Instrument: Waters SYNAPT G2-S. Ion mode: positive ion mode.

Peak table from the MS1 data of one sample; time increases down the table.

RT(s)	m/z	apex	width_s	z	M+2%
540	479.209	6.1e2	5	-	-
540	393.021	1.1e3	33	-	-
540	363.133	7.7e2	6	-	-
540	1195.999	5.8e2	5	-	-
541	712.013	1.3e3	9	-	-
541	514.255	1.1e3	8	-	-
541	603.021	9.1e2	15	-	-
541	306.114	6.2e2	6	-	-
541	490.224	6.6e2	7	-	-
542	360.200	6.3e2	1	-	-
542	449.233	6.0e2	7	-	-
542	604.016	5.7e2	3	-	-
542	366.186	5.8e2	7	-	-
542	377.146	5.6e2	5	-	-
543	503.240	1.1e3	6	-	-
544	709.020	7.7e2	4	-	-
544	239.124	7.3e2	3	-	-
544	465.227	6.0e2	4	-	-
544	404.142	5.9e2	10	-	-
544	256.081	1.0e3	1	-	-
545	493.249	8.6e2	8	-	-
545	498.023	5.9e2	3	-	-
545	360.168	9.4e2	24	-	-
545	450.014	9.2e2	23	-	-
545	550.018	8.3e2	2	-	-
546	1194.007	5.6e2	5	-	-
546	283.182	5.6e2	4	-	-
548	310.185	7.6e2	7	-	-
548	514.275	7.1e2	5	-	-
548	465.222	5.7e2	6	-	-
549	710.015	7.0e2	2	-	-
550	656.020	6.5e2	6	-	-
550	495.028	1.2e3	3	-	-
550	609.011	1.1e3	14	-	-
550	309.187	8.6e2	3	-	-
550	662.002	6.0e2	7	-	-
551	191.624	8.8e2	2	-	-
551	461.199	7.9e2	2	-	-
551	227.122	7.3e2	1	-	-
551	409.250	7.2e2	1	-	-
551	395.018	5.6e2	4	-	-
552	227.158	6.7e2	5	-	-
552	195.099	7.8e2	3	-	-
552	740.407	5.7e2	6	-	-
552	268.660	6.5e2	8	-	-
552	531.277	6.8e2	6	-	-
555	503.240	1.4e3	4	-	-
555	490.224	7.1e2	3	-	-
555	1195.991	6.8e2	2	-	-
555	507.234	6.8e2	4	-	-
555	660.013	1.3e3	4	-	-
555	559.280	6.1e2	7	-	-
555	279.151	6.0e2	5	-	-
555	283.183	5.6e2	8	-	-
555	552.024	5.9e2	3	-	-
557	337.187	6.7e2	2	-	-
557	347.133	6.5e2	3	-	-
557	710.018	5.7e2	13	-	-
558	362.155	6.5e2	5	-	-
558	658.022	8.8e2	3	-	-
558	634.262	6.6e2	3	-	-
558	391.021	6.6e2	3	-	-
558	248.679	7.5e2	3	-	-
558	227.123	6.8e2	24	-	-
558	148.003	6.5e2	5	-	-
558	656.022	6.2e2	10	-	-
559	529.269	8.6e2	6	-	-
559	284.177	6.4e2	5	-	-
559	465.228	5.6e2	6	-	-
559	360.196	8.4e2	1	-	-
559	550.021	7.4e2	6	-	-
559	146.079	6.4e2	1	-	-
559	239.126	1.0e3	6	-	-
559	245.626	6.7e2	7	-	-
559	228.668	5.9e2	4	-	-
560	660.016	1.1e3	5	-	-
560	554.010	6.8e2	4	-	-
560	366.186	6.3e2	2	-	-
560	432.220	9.8e2	20	1	-
560	239.124	8.3e2	8	-	-
560	148.001	7.6e2	4	-	-
561	490.230	6.4e2	7	-	-
561	271.193	5.8e2	8	-	-
562	338.025	1.3e3	34	-	-
562	505.011	7.5e2	5	-	-
562	336.028	5.9e2	6	-	-
563	223.127	6.7e2	3	-	-
563	603.015	6.6e2	6	-	-
564	449.214	7.1e2	5	-	-
564	606.020	5.7e2	6	-	-
565	493.248	7.3e2	3	-	-
565	448.240	7.5e2	6	-	-
565	716.010	7.1e2	8	-	-
565	241.154	8.3e2	3	-	-
565	504.253	8.1e2	4	-	-
565	332.190	7.8e2	4	-	-
565	717.005	8.9e2	14	-	-
565	1193.995	8.0e2	5	-	-
565	1191.997	7.6e2	4	-	-
565	548.261	7.5e2	12	-	-
565	447.017	7.3e2	4	-	-
565	324.685	5.6e2	3	-	-
568	449.221	1.3e3	6	-	-
568	205.648	7.1e2	6	-	-
568	351.201	6.2e2	7	-	-
568	360.168	9.4e2	8	-	-
568	504.245	6.8e2	8	-	-
569	450.015	1.0e3	7	-	-
569	514.266	6.6e2	7	-	-
569	473.519	5.6e2	3	-	-
569	195.100	7.7e2	10	-	-
570	603.019	7.8e2	2	-	-
570	311.166	6.8e2	3	2	-
570	275.161	6.5e2	10	-	-
571	478.230	1.2e3	32	1	-
571	433.204	1.3e3	9	-	-
571	634.274	1.1e3	2	-	-
571	315.204	7.4e2	3	-	-
571	268.663	6.2e2	3	-	-
571	714.010	1.3e3	13	-	-
571	391.024	1.1e3	12	-	-
571	221.159	7.8e2	7	-	-
571	1197.994	5.8e2	2	-	-
572	634.269	1.3e3	4	-	-
572	709.018	6.3e2	7	-	-
572	499.257	6.6e2	26	-	-
572	605.020	1.3e3	2	-	-
573	309.187	8.9e2	6	-	-
573	504.253	8.8e2	8	-	-
573	271.186	7.9e2	11	-	-
573	377.144	5.9e2	8	-	-
573	603.025	1.0e3	4	-	-
573	445.220	8.1e2	6	-	-
573	465.228	7.9e2	4	-	-
573	556.013	6.2e2	11	-	-
575	606.017	7.4e2	5	-	-
576	717.013	7.1e2	8	-	-
576	269.162	6.3e2	5	-	-
577	714.018	7.6e2	5	-	-
577	363.136	6.9e2	4	-	-
578	503.255	8.8e2	5	-	-
578	239.124	8.8e2	13	-	-
578	445.021	8.6e2	4	-	-
579	270.690	1.1e3	8	-	-
579	391.026	7.4e2	8	-	-
581	433.209	8.2e2	5	-	-
581	275.161	6.7e2	5	-	-
581	499.261	6.3e2	5	-	-
581	435.220	6.0e2	2	-	-
581	448.240	1.0e3	6	-	-
581	553.218	6.5e2	1	-	-
581	515.260	6.1e2	3	-	-
581	514.276	7.2e2	2	-	-
581	662.016	6.7e2	2	-	-
581	363.131	6.4e2	3	-	-
582	324.181	1.0e3	7	-	-
582	283.090	6.4e2	2	-	-
582	493.254	6.6e2	1	-	-
583	239.121	7.7e2	3	-	-
583	1192.001	6.4e2	5	-	-
583	239.674	6.1e2	14	-	-
583	311.173	6.0e2	2	-	-
583	503.253	1.3e3	3	-	-
583	449.214	8.9e2	7	-	-
583	503.237	6.7e2	3	-	-
583	285.197	6.2e2	2	-	-
583	362.136	6.1e2	24	-	-
583	365.229	6.0e2	5	-	-
584	576.291	8.9e2	9	-	-
584	603.020	7.8e2	12	-	-
584	311.166	7.6e2	2	-	-
584	449.232	7.2e2	9	-	-
584	271.184	6.9e2	3	-	-
585	410.238	6.6e2	7	-	-
585	572.276	6.0e2	11	-	-
585	360.197	5.8e2	10	-	-
588	363.134	7.2e2	7	-	-
588	461.197	7.2e2	16	-	-
589	635.272	6.6e2	16	-	-
589	716.007	6.5e2	7	-	-
591	333.121	1.1e3	5	-	-
591	490.219	7.3e2	2	-	-
591	479.231	6.0e2	5	-	-
592	271.190	6.4e2	6	-	-
592	656.019	6.3e2	2	-	-
592	311.170	5.8e2	7	-	-
593	662.010	9.7e2	31	-	-
593	342.697	1.2e3	2	-	-
593	227.159	6.5e2	2	-	-
594	660.015	1.3e3	5	-	-
594	268.659	8.7e2	2	-	-
594	464.216	8.3e2	2	-	-
594	345.121	6.0e2	4	-	-
594	716.012	5.7e2	3	-	-
594	393.022	1.0e3	9	-	-
594	717.001	6.4e2	4	-	-
594	215.092	6.1e2	5	-	-
595	449.226	1.1e3	7	-	-
595	548.259	6.3e2	14	-	-
595	324.683	7.1e2	5	-	-
